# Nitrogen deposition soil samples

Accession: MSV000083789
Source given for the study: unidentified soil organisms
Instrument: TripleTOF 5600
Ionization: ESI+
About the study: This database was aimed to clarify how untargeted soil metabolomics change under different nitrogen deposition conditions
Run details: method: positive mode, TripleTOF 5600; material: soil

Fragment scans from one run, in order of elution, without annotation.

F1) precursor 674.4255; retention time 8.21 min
80.0493 : 31 | 143.0737 : 6 | 163.1099 : 14 | 181.1208 : 24 | 199.1318 : 100 | 330.1626 : 7 | 349.2816 : 10 | 397.2562 : 93
421.3269 : 15 | 539.3118 : 8 | 595.3600 : 44 | 595.3749 : 9 | 595.4077 : 26 | 674.4296 : 23

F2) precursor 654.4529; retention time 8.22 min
60.0847 : 3 | 133.0672 : 4 | 143.0695 : 10 | 145.0645 : 3 | 163.0768 : 7 | 171.0778 : 2 | 181.1212 : 7 | 199.1330 : 26
325.1464 : 3 | 395.2477 : 4 | 397.2594 : 13 | 595.3858 : 9 | 636.4683 : 8 | 654.4613 : 100

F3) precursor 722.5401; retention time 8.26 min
149.0994 : 9 | 167.0712 : 15 | 226.1257 : 11 | 245.1983 : 11 | 315.1837 : 8 | 348.2505 : 22 | 407.3379 : 19 | 425.3121 : 34
443.3162 : 79 | 443.3361 : 25 | 461.3503 : 25 | 651.3809 : 12 | 705.4630 : 19 | 705.5205 : 100

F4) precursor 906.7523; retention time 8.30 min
302.2339 : 16 | 348.2359 : 74 | 627.4910 : 100

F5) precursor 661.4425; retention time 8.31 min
170.0095 : 10 | 184.0314 : 5 | 210.0447 : 7 | 224.0611 : 8 | 229.0792 : 10 | 240.0775 : 5 | 334.1718 : 15 | 335.1877 : 12
336.1801 : 100 | 382.1852 : 19 | 382.2086 : 6 | 382.2913 : 6 | 643.4813 : 8 | 661.4501 : 48

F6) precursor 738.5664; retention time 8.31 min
69.0727 : 5 | 149.1323 : 5 | 191.1062 : 4 | 280.2675 : 7 | 315.2329 : 100 | 333.2404 : 13 | 441.3718 : 7 | 459.3089 : 48

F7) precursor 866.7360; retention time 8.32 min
207.1041 : 14 | 262.2278 : 10 | 280.2613 : 15 | 302.2507 : 41 | 336.1797 : 36 | 337.1909 : 100 | 447.8502 : 90 | 448.3482 : 24
587.4663 : 15 | 587.4888 : 47 | 587.9614 : 9 | 587.9916 : 15 | 615.4385 : 12 | 813.5505 : 14

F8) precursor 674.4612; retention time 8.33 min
267.1221 : 52 | 323.1842 : 82 | 395.1792 : 31 | 415.1746 : 41 | 433.1862 : 48 | 471.2410 : 62 | 489.2415 : 37 | 527.3002 : 69
545.3118 : 100 | 583.3441 : 12 | 601.3528 : 12 | 601.3851 : 12 | 657.4384 : 12 | 674.4583 : 19

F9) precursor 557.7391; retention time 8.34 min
81.0688 : 7 | 95.0843 : 13 | 149.0214 : 44 | 151.1102 : 12 | 170.1478 : 8 | 187.1468 : 22 | 205.0845 : 19 | 243.2133 : 41
245.2267 : 31 | 245.2391 : 10 | 263.2372 : 100 | 278.2507 : 62 | 279.1509 : 24 | 280.2621 : 49

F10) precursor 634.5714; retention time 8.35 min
81.0715 : 7 | 95.0873 : 7 | 151.1111 : 7 | 263.2379 : 15 | 280.2491 : 9 | 301.2882 : 18 | 302.2480 : 46 | 318.2137 : 8
319.2988 : 34 | 337.3153 : 17 | 355.0985 : 10 | 355.1877 : 10 | 355.3210 : 100 | 617.4209 : 26

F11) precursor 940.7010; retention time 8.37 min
170.0064 : 7 | 240.0885 : 8 | 334.1720 : 24 | 336.1823 : 100 | 381.0959 : 4 | 381.1841 : 4 | 381.2057 : 25 | 382.1986 : 47
615.4464 : 25 | 661.3754 : 18 | 661.4338 : 16 | 661.4808 : 9 | 940.7007 : 9

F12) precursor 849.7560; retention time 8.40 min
280.2645 : 9 | 291.2467 : 36 | 291.7471 : 8 | 361.1378 : 6 | 430.8770 : 37 | 431.3842 : 38 | 439.8840 : 13 | 570.5060 : 100
571.0050 : 46

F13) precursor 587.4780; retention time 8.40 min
155.9945 : 10 | 170.0125 : 15 | 177.1288 : 6 | 184.0264 : 7 | 226.0678 : 6 | 240.0863 : 12 | 263.1573 : 5 | 280.2567 : 6
308.2224 : 8 | 336.1822 : 22 | 337.1916 : 100 | 447.8521 : 5 | 569.3812 : 6 | 570.4230 : 8

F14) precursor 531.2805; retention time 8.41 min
111.0491 : 6 | 119.0857 : 100 | 133.0663 : 16 | 263.1344 : 18

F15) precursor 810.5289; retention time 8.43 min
119.0869 : 25 | 133.0648 : 4 | 167.1075 : 5 | 235.1432 : 4 | 263.1381 : 4 | 307.1256 : 11 | 531.2426 : 4 | 531.2733 : 100
531.3688 : 28 | 532.2876 : 6 | 747.4924 : 7 | 757.4965 : 7 | 757.5587 : 25 | 775.5828 : 32

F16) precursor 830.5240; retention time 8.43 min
222.0766 : 5 | 250.0730 : 9 | 378.1713 : 19 | 425.1879 : 7 | 519.3085 : 9 | 529.3003 : 15 | 615.3801 : 5 | 632.4234 : 5
660.3916 : 61 | 717.4348 : 5 | 795.5242 : 12 | 802.5430 : 5 | 813.4918 : 5 | 830.5328 : 100

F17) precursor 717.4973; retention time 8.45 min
256.2660 : 70 | 299.2331 : 100 | 384.3280 : 26 | 438.2669 : 18 | 438.3329 : 35 | 438.8594 : 40 | 558.4387 : 26 | 578.4896 : 56
663.5844 : 62 | 681.5748 : 22 | 681.6021 : 19 | 682.4199 : 37 | 699.4266 : 34 | 717.4972 : 58

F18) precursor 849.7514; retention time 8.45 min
280.2595 : 6 | 291.2453 : 28 | 291.7451 : 11 | 302.2318 : 6 | 302.2498 : 7 | 303.2462 : 12 | 430.8739 : 31 | 431.3704 : 7
437.3330 : 7 | 439.8808 : 7 | 440.3911 : 6 | 570.3887 : 6 | 570.4960 : 100 | 571.0083 : 47

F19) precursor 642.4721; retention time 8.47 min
95.0870 : 27 | 109.1036 : 20 | 121.1018 : 21 | 133.0972 : 22 | 137.1303 : 18 | 189.1541 : 21 | 251.0436 : 71 | 263.2388 : 30
302.2452 : 33 | 363.1714 : 29 | 363.2597 : 100 | 364.2101 : 36 | 607.4587 : 18 | 642.4739 : 66

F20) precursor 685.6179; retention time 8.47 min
105.0732 : 9 | 170.1295 : 4 | 302.2354 : 7 | 384.3283 : 13 | 384.3431 : 5 | 386.3441 : 23 | 401.3527 : 12 | 403.3590 : 6
405.2036 : 10 | 406.2369 : 7 | 406.3008 : 15 | 667.6069 : 100 | 668.6352 : 10 | 685.6232 : 23

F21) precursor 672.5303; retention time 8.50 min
89.0592 : 25 | 133.0855 : 58 | 147.0836 : 24 | 177.1028 : 18 | 265.1686 : 22 | 327.1705 : 18 | 393.2102 : 20 | 393.2704 : 50
393.2995 : 63 | 393.3446 : 20 | 459.2522 : 22 | 459.2900 : 29 | 637.4980 : 34 | 672.5337 : 100

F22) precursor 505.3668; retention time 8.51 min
81.0734 : 62 | 105.0677 : 24 | 470.3591 : 100

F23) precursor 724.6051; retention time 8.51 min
263.2380 : 7 | 280.2651 : 8 | 353.3021 : 8 | 409.3288 : 48 | 427.3398 : 100 | 724.6046 : 30

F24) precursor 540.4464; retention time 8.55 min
45.0380 : 5 | 89.0601 : 44 | 133.0862 : 45 | 177.1118 : 16 | 221.1397 : 5 | 239.1479 : 6 | 327.2031 : 100 | 523.4060 : 9
540.4386 : 78

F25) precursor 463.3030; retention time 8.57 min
69.0731 : 7 | 80.0502 : 5 | 95.0814 : 5 | 106.0787 : 8 | 117.0331 : 12 | 145.0277 : 53 | 163.1121 : 7 | 165.0907 : 10
177.0558 : 100 | 219.1343 : 8 | 428.3297 : 36 | 428.3677 : 50 | 446.3629 : 11

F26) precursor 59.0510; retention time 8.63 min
42.0135 : 16 | 43.0217 : 100 | 44.0276 : 7 | 59.0515 : 4

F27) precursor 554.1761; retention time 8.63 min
73.0487 : 12 | 207.0321 : 15 | 223.0627 : 44 | 267.0010 : 47 | 281.0522 : 39 | 341.0262 : 5 | 355.0702 : 100 | 371.0994 : 68

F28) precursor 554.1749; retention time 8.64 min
73.0487 : 11 | 207.0312 : 21 | 223.0629 : 41 | 265.0175 : 5 | 266.9970 : 43 | 281.0504 : 51 | 297.0849 : 7 | 341.0182 : 9
355.0682 : 100 | 371.1007 : 84

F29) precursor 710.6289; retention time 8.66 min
263.2371 : 10 | 280.2572 : 9 | 303.2988 : 6 | 311.2787 : 6 | 321.3137 : 4 | 339.3374 : 9 | 413.3599 : 100 | 657.4450 : 6
675.5069 : 8

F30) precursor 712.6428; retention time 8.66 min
83.0885 : 10 | 85.1067 : 4 | 181.1560 : 5 | 282.2675 : 6 | 321.3036 : 9 | 395.3584 : 7 | 413.3633 : 100 | 414.3695 : 15
415.3811 : 7 | 644.4821 : 14 | 659.4638 : 9 | 677.5153 : 5

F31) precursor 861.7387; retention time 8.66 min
303.3074 : 5 | 395.3537 : 7 | 413.3589 : 100 | 431.3739 : 10

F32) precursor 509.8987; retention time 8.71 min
105.0679 : 8 | 107.0513 : 21 | 107.0865 : 6 | 159.0850 : 18 | 163.0794 : 16 | 256.2650 : 100 | 325.1378 : 19

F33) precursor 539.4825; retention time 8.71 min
109.1027 : 4 | 114.0920 : 7 | 170.0078 : 5 | 237.2213 : 5 | 248.2476 : 5 | 256.2646 : 100 | 257.2665 : 60 | 258.2696 : 27
282.2794 : 25 | 283.2829 : 18 | 284.2906 : 35 | 342.3123 : 4 | 411.8529 : 20 | 539.4826 : 8

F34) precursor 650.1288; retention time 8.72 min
267.7487 : 7 | 377.3435 : 10 | 394.8729 : 37 | 395.1839 : 100 | 395.3040 : 8 | 395.3448 : 6 | 395.3669 : 4 | 395.3764 : 6
395.3939 : 4 | 522.5037 : 44 | 522.9908 : 27

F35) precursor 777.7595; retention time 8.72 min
267.2370 : 4 | 394.8655 : 7 | 394.8800 : 44 | 395.3815 : 42 | 403.8843 : 17 | 522.4863 : 20 | 522.5038 : 100 | 523.0060 : 71

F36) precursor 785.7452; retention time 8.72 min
275.2366 : 28 | 275.2477 : 15 | 394.8819 : 21 | 395.3687 : 15 | 402.8707 : 100 | 403.3736 : 29 | 403.8835 : 33 | 522.5037 : 22
530.4987 : 85 | 530.9990 : 39 | 625.5739 : 10

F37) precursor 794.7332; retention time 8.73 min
256.2639 : 80 | 257.2682 : 43 | 269.2123 : 17 | 282.2751 : 21 | 283.2848 : 14 | 411.3574 : 17 | 411.8495 : 58 | 412.3539 : 28
521.4225 : 18 | 538.4938 : 13 | 539.4767 : 100 | 539.5522 : 16 | 539.9779 : 46 | 567.4377 : 61

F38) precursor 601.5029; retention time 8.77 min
69.0691 : 5 | 311.2670 : 15 | 320.2364 : 100 | 329.2659 : 33 | 583.4957 : 37

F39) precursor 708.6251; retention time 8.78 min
109.0643 : 8 | 121.1010 : 6 | 135.1227 : 7 | 137.1273 : 5 | 282.2934 : 5 | 304.2643 : 74 | 313.2864 : 5 | 373.3453 : 22
409.3194 : 12 | 409.3577 : 21 | 427.3492 : 100 | 427.3669 : 57

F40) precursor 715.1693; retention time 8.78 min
293.2648 : 59 | 293.7678 : 10 | 302.2675 : 13 | 398.3174 : 12 | 433.8933 : 34 | 433.9154 : 16 | 434.3949 : 26 | 442.9058 : 25
574.5363 : 100 | 575.0092 : 5 | 575.0305 : 5 | 575.0505 : 14 | 679.5907 : 12 | 708.6165 : 12

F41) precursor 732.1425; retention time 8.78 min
171.0194 : 7 | 282.2824 : 11 | 309.7402 : 20 | 338.1995 : 27 | 339.2061 : 38 | 433.8905 : 18 | 450.3863 : 10 | 450.8729 : 48
451.3765 : 18 | 591.5119 : 27 | 619.4542 : 24 | 697.4338 : 100 | 715.4579 : 16 | 715.5920 : 10

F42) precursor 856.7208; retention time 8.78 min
293.2644 : 7 | 359.3708 : 10 | 377.3850 : 18 | 395.3931 : 99 | 413.3962 : 35 | 433.9053 : 18 | 434.3949 : 13 | 434.8982 : 28
574.5318 : 16 | 575.0204 : 14 | 575.0397 : 39 | 575.4432 : 23 | 575.4636 : 9 | 575.5341 : 100

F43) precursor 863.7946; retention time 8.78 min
293.2656 : 14 | 301.2532 : 96 | 301.7562 : 46 | 433.8993 : 9 | 434.4028 : 19 | 434.8899 : 6 | 441.8875 : 100 | 442.3742 : 38
442.9177 : 29 | 575.0482 : 7 | 575.5355 : 53 | 582.5172 : 78 | 582.5354 : 18 | 583.0297 : 26

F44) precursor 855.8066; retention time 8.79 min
293.2664 : 16 | 395.3976 : 8 | 433.8993 : 67 | 434.3993 : 26 | 442.8989 : 11 | 556.3959 : 5 | 574.5287 : 100 | 574.5605 : 20
575.0308 : 73

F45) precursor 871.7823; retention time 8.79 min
304.2611 : 100 | 308.7366 : 10 | 309.2397 : 47 | 309.7467 : 11 | 339.2038 : 7 | 449.3703 : 10 | 449.8684 : 33 | 449.8860 : 25
450.8840 : 7 | 590.3960 : 6 | 590.4397 : 13 | 590.4813 : 10 | 590.5193 : 20 | 591.0105 : 14

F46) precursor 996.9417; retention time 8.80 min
247.2387 : 13 | 265.2599 : 11 | 282.2802 : 61 | 293.2748 : 5 | 433.8970 : 21 | 434.3977 : 14 | 434.8923 : 6 | 574.5294 : 60
575.0078 : 10 | 575.0377 : 100 | 575.5302 : 40

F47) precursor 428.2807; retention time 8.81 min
198.0532 : 9 | 199.0613 : 19 | 200.0703 : 22 | 201.0777 : 17 | 212.0729 : 7 | 226.0813 : 9 | 226.0947 : 6 | 228.0936 : 7
230.0799 : 40 | 235.2069 : 6 | 238.0846 : 12 | 242.1113 : 22 | 410.2680 : 36 | 428.2816 : 100

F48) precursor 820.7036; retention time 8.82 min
127.1134 : 13 | 151.1475 : 6 | 157.0890 : 6 | 217.1969 : 31 | 223.2037 : 25 | 235.2063 : 60 | 251.1992 : 24 | 269.2114 : 57
282.2812 : 10 | 287.2214 : 20 | 304.2602 : 15 | 485.4037 : 16 | 503.4142 : 36 | 521.4211 : 100

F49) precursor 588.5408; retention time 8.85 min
81.0730 : 10 | 133.0928 : 17 | 304.2650 : 53 | 305.2689 : 100 | 306.2582 : 56 | 306.2752 : 47 | 307.2662 : 16 | 307.2846 : 16
328.2854 : 7

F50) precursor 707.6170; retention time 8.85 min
109.0653 : 14 | 109.1029 : 7 | 280.2668 : 12 | 408.3973 : 14 | 409.2968 : 84 | 425.3345 : 100 | 599.4362 : 68

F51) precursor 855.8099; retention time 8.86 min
293.2621 : 25 | 433.9011 : 65 | 434.4062 : 25 | 442.9205 : 12 | 574.5294 : 100 | 574.5599 : 15 | 575.0355 : 45 | 739.5716 : 17
739.5976 : 35 | 739.6339 : 4

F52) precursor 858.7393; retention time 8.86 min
97.1030 : 6 | 361.3827 : 15 | 379.3939 : 82 | 397.4031 : 21 | 415.4160 : 100 | 577.4658 : 32

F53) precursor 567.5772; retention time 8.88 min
83.0844 : 6 | 96.0883 : 7 | 114.0890 : 6 | 150.1349 : 9 | 247.2420 : 9 | 249.2449 : 7 | 266.2534 : 15 | 267.2576 : 15
268.2728 : 7 | 282.2793 : 36 | 283.2813 : 98 | 284.2831 : 100 | 285.2894 : 89 | 286.2904 : 28

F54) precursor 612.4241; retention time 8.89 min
95.0859 : 6 | 97.1027 : 6 | 133.0626 : 8 | 135.1166 : 4 | 151.1491 : 5 | 163.0749 : 9 | 247.2417 : 16 | 265.2501 : 21
282.2792 : 100 | 330.2760 : 10 | 331.1582 : 9 | 331.2797 : 13

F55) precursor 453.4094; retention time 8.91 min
67.0567 : 8 | 109.1031 : 51 | 119.0882 : 10 | 155.1081 : 79 | 172.1314 : 100

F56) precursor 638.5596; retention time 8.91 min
58.0650 : 4 | 95.0860 : 6 | 97.1011 : 4 | 132.1019 : 99 | 149.1322 : 7 | 177.1607 : 6 | 247.2425 : 7 | 265.2538 : 9
282.2804 : 100 | 339.2946 : 24 | 339.3244 : 6 | 357.2981 : 7 | 603.4531 : 9 | 638.5558 : 73

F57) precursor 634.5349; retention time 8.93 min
89.0582 : 4 | 304.2586 : 28 | 335.2979 : 4 | 353.1360 : 6 | 353.2646 : 100

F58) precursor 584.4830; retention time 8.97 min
95.0885 : 14 | 135.1151 : 21 | 145.0639 : 11 | 149.1332 : 7 | 151.1468 : 11 | 169.1030 : 8 | 181.0918 : 12 | 265.2524 : 14
282.2758 : 30 | 282.2848 : 5 | 304.2639 : 100 | 549.4765 : 21

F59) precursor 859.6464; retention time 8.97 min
163.1470 : 25 | 181.1580 : 41 | 251.1983 : 100 | 269.2121 : 90 | 287.2235 : 25 | 519.4062 : 18 | 537.4129 : 39 | 537.4504 : 10
555.4106 : 19 | 555.4409 : 12 | 805.6128 : 38 | 823.6383 : 16 | 841.5920 : 11 | 841.6513 : 42

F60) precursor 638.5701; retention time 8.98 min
83.0838 : 5 | 95.0888 : 7 | 107.0895 : 5 | 191.1834 : 6 | 247.2464 : 16 | 265.2534 : 19 | 282.2805 : 100 | 291.2733 : 5

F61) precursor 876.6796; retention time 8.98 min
163.1466 : 16 | 181.1589 : 36 | 223.2064 : 12 | 251.2006 : 91 | 269.2120 : 95 | 287.2224 : 25 | 537.4099 : 62 | 555.4293 : 31
805.6224 : 33 | 823.6380 : 29 | 841.6359 : 58 | 841.6913 : 12 | 859.6398 : 100 | 859.6749 : 39

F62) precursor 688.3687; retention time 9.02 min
105.0705 : 100 | 245.1053 : 19 | 285.1775 : 18 | 395.1979 : 14 | 411.1974 : 20 | 431.2287 : 52 | 511.2654 : 21 | 549.2761 : 29
551.2741 : 35 | 551.2980 : 25 | 652.5847 : 58 | 671.3134 : 29 | 671.3365 : 49 | 671.3613 : 39

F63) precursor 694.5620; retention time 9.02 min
81.0697 : 17 | 95.0852 : 15 | 270.2823 : 27 | 282.2822 : 31 | 395.3288 : 26 | 413.2163 : 18 | 413.2672 : 100 | 413.3067 : 13
413.3359 : 76 | 565.5049 : 21 | 649.6588 : 22 | 658.5339 : 39 | 659.4371 : 45 | 676.4595 : 51

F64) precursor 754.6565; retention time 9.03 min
139.1091 : 7 | 282.2776 : 26 | 349.2054 : 5 | 381.3284 : 15 | 437.3544 : 23 | 437.3763 : 12 | 455.3687 : 100 | 473.3918 : 6
473.4072 : 5 | 565.5080 : 7 | 694.5515 : 6

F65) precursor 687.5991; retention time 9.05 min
370.3088 : 21 | 384.3325 : 12 | 386.3388 : 12 | 387.3410 : 17 | 401.3541 : 32 | 634.5420 : 7 | 651.5811 : 100 | 652.5286 : 8
669.5124 : 8 | 669.5594 : 15 | 669.6004 : 25 | 669.6290 : 24 | 671.3611 : 6 | 687.6045 : 44

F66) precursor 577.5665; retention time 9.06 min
247.2453 : 5 | 265.2452 : 4 | 270.2786 : 19 | 279.2676 : 9 | 282.2813 : 56 | 291.2712 : 4 | 296.2934 : 22 | 308.3037 : 7
397.3481 : 100 | 398.3586 : 5 | 415.3529 : 8

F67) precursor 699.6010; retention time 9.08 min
382.3060 : 18 | 384.3257 : 29 | 399.3364 : 22 | 401.3534 : 19 | 663.5805 : 100 | 664.5919 : 4 | 681.5674 : 7 | 681.5964 : 16
699.6064 : 35

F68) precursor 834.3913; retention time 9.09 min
125.0958 : 10 | 185.1217 : 6 | 291.0143 : 8 | 319.2291 : 11 | 445.1302 : 7 | 543.1974 : 8 | 557.1998 : 72 | 557.2239 : 30
723.3219 : 6 | 767.3163 : 28 | 767.3558 : 31 | 785.3068 : 31 | 785.3420 : 100 | 834.3895 : 93

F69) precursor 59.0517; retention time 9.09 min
41.0392 : 5 | 42.0148 : 16 | 43.0204 : 100 | 44.0259 : 5 | 59.0484 : 7

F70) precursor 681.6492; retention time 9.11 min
355.0685 : 4 | 364.3601 : 8 | 381.3827 : 29 | 608.3384 : 6 | 645.6309 : 100 | 663.6348 : 28 | 664.4897 : 5 | 681.6420 : 55

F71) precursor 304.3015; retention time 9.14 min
58.0676 : 7 | 91.0534 : 100 | 212.2350 : 42 | 304.3048 : 24

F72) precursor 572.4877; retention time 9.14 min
264.2701 : 18 | 265.2548 : 11 | 282.2818 : 15 | 296.2241 : 11 | 300.2918 : 12 | 318.3069 : 6 | 518.4490 : 6 | 536.4618 : 21
536.4875 : 11 | 537.4692 : 8 | 554.4422 : 11 | 554.4776 : 100 | 555.4216 : 8 | 572.4898 : 53

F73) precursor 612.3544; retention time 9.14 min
107.0461 : 17 | 133.0630 : 24 | 266.9994 : 17 | 282.2910 : 16 | 296.2975 : 16 | 311.2639 : 21 | 355.0652 : 46 | 356.0704 : 100
409.3453 : 60 | 437.3371 : 20 | 577.4318 : 31 | 577.4645 : 40 | 594.5134 : 29 | 612.3460 : 32

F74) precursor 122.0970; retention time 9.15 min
41.0421 : 5 | 51.0257 : 4 | 53.0393 : 7 | 65.0391 : 7 | 77.0384 : 37 | 78.0341 : 3 | 79.0533 : 44 | 80.0498 : 7
81.0690 : 8 | 92.0488 : 10 | 106.0643 : 38 | 107.0721 : 22 | 120.0781 : 15 | 122.0940 : 100

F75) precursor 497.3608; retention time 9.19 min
89.0615 : 18 | 95.0829 : 38 | 97.0651 : 57 | 168.0673 : 100

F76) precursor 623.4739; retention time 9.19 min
86.0962 : 27 | 117.0338 : 7 | 145.0230 : 10 | 157.1341 : 15 | 158.1183 : 4 | 165.1634 : 6 | 177.0537 : 33 | 203.1447 : 19
280.2693 : 11 | 421.3281 : 10 | 421.3480 : 19 | 589.4000 : 100 | 605.4811 : 12 | 623.4710 : 78

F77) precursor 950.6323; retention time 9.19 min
259.1676 : 84 | 393.3403 : 7 | 415.1769 : 9 | 581.3543 : 9 | 747.3981 : 8 | 821.4709 : 5 | 841.5306 : 24 | 897.5691 : 7
897.5940 : 8 | 950.6397 : 100

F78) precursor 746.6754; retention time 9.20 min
355.2954 : 5 | 384.3252 : 38 | 401.3530 : 41 | 665.5941 : 100 | 683.6040 : 17 | 701.6163 : 49 | 723.5967 : 51 | 746.6727 : 7

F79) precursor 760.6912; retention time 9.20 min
355.2988 : 4 | 384.3266 : 35 | 401.3526 : 31 | 665.5957 : 100 | 683.6062 : 20 | 701.6151 : 51 | 760.6802 : 13

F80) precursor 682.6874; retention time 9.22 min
100.1128 : 5 | 364.3579 : 6 | 365.3608 : 8 | 381.3841 : 20 | 382.3872 : 26 | 646.6296 : 100 | 664.6416 : 27

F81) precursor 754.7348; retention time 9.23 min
105.0711 : 9 | 117.0730 : 7 | 131.0871 : 10 | 355.3016 : 37 | 367.3052 : 20 | 381.3783 : 5 | 381.3968 : 6 | 384.3280 : 100
401.3545 : 21 | 645.6318 : 38 | 663.6365 : 18 | 665.5786 : 6 | 681.6486 : 54 | 754.7275 : 9

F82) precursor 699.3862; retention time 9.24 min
119.0868 : 15 | 382.3146 : 10 | 384.3288 : 37 | 399.3364 : 30 | 400.3116 : 31 | 401.3398 : 11 | 401.3565 : 8 | 417.2258 : 10
417.3363 : 14 | 663.4990 : 10 | 663.5822 : 66 | 681.5894 : 100 | 682.5588 : 23 | 699.3955 : 19

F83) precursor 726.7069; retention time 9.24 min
364.3588 : 7 | 381.3836 : 32 | 645.6288 : 100 | 663.6372 : 31 | 681.6471 : 83

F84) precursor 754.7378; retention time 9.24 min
74.0975 : 6 | 364.3534 : 11 | 381.3829 : 41 | 441.3902 : 4 | 645.6275 : 100 | 663.6351 : 23 | 681.6466 : 79 | 683.6514 : 4
719.4880 : 8 | 726.5749 : 5 | 726.6105 : 9 | 726.6286 : 6 | 754.7484 : 11

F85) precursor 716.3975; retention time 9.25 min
119.0848 : 96 | 133.0652 : 23 | 133.0920 : 20 | 271.1381 : 24 | 285.1680 : 57 | 384.3376 : 34 | 429.8922 : 18 | 565.2939 : 28
663.5349 : 45 | 663.5872 : 30 | 680.5505 : 57 | 681.6055 : 45 | 699.3189 : 15 | 699.3740 : 100

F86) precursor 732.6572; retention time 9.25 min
355.2984 : 16 | 367.2937 : 4 | 384.3247 : 53 | 401.3513 : 38 | 665.5963 : 100 | 683.6072 : 33 | 701.6165 : 73 | 714.5784 : 5
715.5100 : 7

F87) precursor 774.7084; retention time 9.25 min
74.0982 : 32 | 381.3737 : 6 | 384.3297 : 22 | 401.3587 : 12 | 665.5947 : 83 | 683.6204 : 18 | 683.6501 : 4 | 701.6206 : 56
701.6547 : 4 | 738.5771 : 4 | 740.5783 : 5 | 740.6152 : 6 | 756.5936 : 4 | 774.7002 : 100

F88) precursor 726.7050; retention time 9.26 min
364.3585 : 8 | 381.3844 : 30 | 645.6282 : 100 | 663.6353 : 32 | 681.6500 : 81

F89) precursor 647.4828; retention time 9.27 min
109.0987 : 28 | 171.1149 : 23 | 228.1248 : 20 | 245.1317 : 21 | 277.2000 : 30 | 382.3705 : 26 | 382.3920 : 35 | 383.3953 : 44
611.4735 : 89 | 611.5419 : 22 | 612.4984 : 100 | 629.4824 : 68 | 629.5136 : 84 | 630.5151 : 56

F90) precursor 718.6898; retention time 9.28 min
355.3008 : 6 | 384.3260 : 46 | 401.3528 : 42 | 665.5953 : 100 | 666.6011 : 5 | 683.6069 : 24 | 701.6160 : 36

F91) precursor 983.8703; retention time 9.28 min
300.2351 : 4 | 355.2937 : 15 | 355.3161 : 5 | 384.3263 : 70 | 401.3520 : 41 | 665.6007 : 100 | 683.6129 : 5 | 947.8434 : 8
965.8326 : 4 | 965.8481 : 11 | 965.8636 : 13 | 966.5659 : 6 | 983.8818 : 67
